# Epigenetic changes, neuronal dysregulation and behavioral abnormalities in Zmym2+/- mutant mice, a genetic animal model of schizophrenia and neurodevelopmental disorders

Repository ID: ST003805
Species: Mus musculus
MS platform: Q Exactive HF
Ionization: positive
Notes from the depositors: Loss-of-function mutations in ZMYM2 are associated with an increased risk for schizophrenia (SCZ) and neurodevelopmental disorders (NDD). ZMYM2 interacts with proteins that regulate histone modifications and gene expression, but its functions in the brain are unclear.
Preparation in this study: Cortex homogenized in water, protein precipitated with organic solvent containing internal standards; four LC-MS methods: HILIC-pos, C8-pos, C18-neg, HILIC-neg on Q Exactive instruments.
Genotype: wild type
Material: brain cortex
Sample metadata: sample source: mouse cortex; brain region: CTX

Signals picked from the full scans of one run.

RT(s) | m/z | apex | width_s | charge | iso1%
355 | 124.087 | 1.6e6 | 8 | - | -
355 | 125.071 | 9.5e5 | 1 | - | -
355 | 100.076 | 2.2e6 | 12 | - | -
355 | 166.073 | 1.5e6 | 4 | 1 | 8
355 | 272.151 | 6.1e5 | 32 | - | -
355 | 182.985 | 5.0e5 | 4 | - | -
355 | 258.279 | 6.3e5 | 3 | 1 | 17
355 | 400.342 | 3.7e5 | 4 | 1 | 22
355 | 224.113 | 3.2e5 | 6 | - | -
356 | 187.225 | 6.1e5 | 1 | - | -
356 | 290.296 | 5.9e5 | 25 | - | -
356 | 244.263 | 1.3e6 | 12 | 1 | 20
356 | 196.170 | 9.8e5 | 4 | - | -
356 | 388.254 | 6.6e5 | 5 | 1 | 22
357 | 312.362 | 6.1e5 | 3 | 1 | 23
357 | 198.185 | 1.7e6 | 5 | - | -
357 | 166.098 | 6.3e5 | 23 | - | -
357 | 304.284 | 3.5e5 | 8 | 1 | 21
357 | 288.280 | 3.2e5 | 8 | - | -
357 | 200.238 | 3.6e5 | 3 | 1 | 16
358 | 124.087 | 1.7e6 | 3 | - | -
358 | 280.263 | 6.0e5 | 3 | 1 | 20
358 | 114.066 | 3.8e5 | 12 | - | -
358 | 307.044 | 3.8e5 | 10 | 1 | 10
358 | 428.373 | 5.7e5 | 3 | 1 | 30
358 | 291.070 | 4.2e5 | 11 | - | -
358 | 159.028 | 2.9e5 | 12 | - | -
358 | 244.227 | 4.2e5 | 3 | 1 | 17
358 | 165.114 | 1.9e6 | 4 | - | -
358 | 125.071 | 8.9e5 | 7 | - | -
358 | 123.056 | 5.6e5 | 7 | - | -
359 | 146.980 | 1.2e6 | 7 | - | -
359 | 416.373 | 8.0e5 | 3 | 1 | 27
359 | 288.297 | 2.7e5 | 9 | - | -
359 | 124.087 | 1.8e6 | 2 | - | -
359 | 72.567 | 3.6e5 | 3 | - | -
359 | 165.114 | 2.1e6 | 1 | - | -
359 | 72.566 | 4.8e5 | 3 | - | -
360 | 108.081 | 2.9e5 | 22 | - | -
360 | 144.982 | 2.5e6 | 8 | - | -
360 | 196.170 | 9.5e5 | 3 | - | -
360 | 284.331 | 1.3e6 | 3 | 1 | 21
361 | 124.087 | 1.9e6 | 1 | - | -
361 | 231.135 | 1.0e6 | 54 | - | -
361 | 554.288 | 4.8e5 | 3 | 1 | 38
361 | 746.570 | 4.1e5 | 3 | 1 | 39
361 | 72.071 | 3.6e5 | 13 | - | -
361 | 72.072 | 2.9e5 | 13 | - | -
361 | 509.161 | 9.3e5 | 4 | 1 | 20
361 | 282.049 | 7.0e5 | 8 | 1 | 14
361 | 245.090 | 3.2e5 | 6 | - | -
362 | 196.170 | 9.0e5 | 1 | - | -
362 | 318.300 | 6.5e5 | 3 | 1 | 16
362 | 530.288 | 2.6e5 | 3 | 1 | 30
362 | 213.114 | 2.5e5 | 31 | - | -
362 | 388.342 | 5.1e5 | 3 | 1 | 19
362 | 288.282 | 3.1e5 | 3 | - | -
362 | 266.075 | 1.9e6 | 7 | - | -
362 | 288.254 | 3.7e5 | 3 | - | -
363 | 113.054 | 1.3e6 | 3 | 1 | 7
363 | 332.316 | 2.5e5 | 23 | - | -
363 | 124.087 | 2.0e6 | 3 | - | -
363 | 146.980 | 1.2e6 | 3 | - | -
363 | 113.048 | 3.0e5 | 5 | - | -
363 | 166.117 | 2.4e5 | 18 | - | -
364 | 194.093 | 4.2e5 | 7 | - | -
364 | 374.326 | 1.8e6 | 3 | 1 | 25
364 | 125.071 | 8.3e5 | 2 | - | -
364 | 100.076 | 2.3e6 | 6 | - | -
365 | 113.054 | 6.5e5 | 1 | - | -
365 | 116.107 | 5.8e5 | 4 | - | -
365 | 159.113 | 4.4e5 | 21 | - | -
365 | 141.959 | 3.3e5 | 26 | - | -
365 | 288.281 | 2.8e5 | 6 | - | -
366 | 196.170 | 9.7e5 | 3 | - | -
366 | 365.105 | 5.9e5 | 3 | - | -
366 | 113.054 | 4.7e5 | 5 | - | -
366 | 291.070 | 3.7e5 | 3 | - | -
366 | 165.114 | 2.3e6 | 10 | - | -
366 | 100.076 | 2.1e6 | 5 | - | -
366 | 307.044 | 2.5e5 | 3 | 1 | 13
367 | 172.206 | 4.8e5 | 1 | - | -
367 | 293.063 | 3.4e5 | 3 | 1 | 11
367 | 277.089 | 1.3e6 | 3 | 1 | 11
367 | 159.113 | 4.8e5 | 1 | - | -
367 | 123.056 | 4.7e5 | 7 | - | -
367 | 159.028 | 3.0e5 | 3 | - | -
367 | 148.061 | 5.3e5 | 5 | - | -
368 | 124.087 | 3.0e6 | 2 | - | -
368 | 137.046 | 1.0e6 | 5 | - | -
368 | 108.012 | 4.7e5 | 1 | - | -
368 | 182.191 | 3.4e5 | 3 | - | -
369 | 146.980 | 1.8e6 | 7 | - | -
369 | 125.071 | 6.9e5 | 5 | - | -
369 | 471.184 | 5.4e5 | 2 | 1 | 19
369 | 116.107 | 1.1e6 | 5 | - | -
369 | 455.189 | 3.6e5 | 2 | 1 | 23
370 | 244.093 | 2.7e6 | 2 | - | -
370 | 228.098 | 1.1e6 | 3 | - | -
370 | 128.026 | 1.1e6 | 1 | - | -
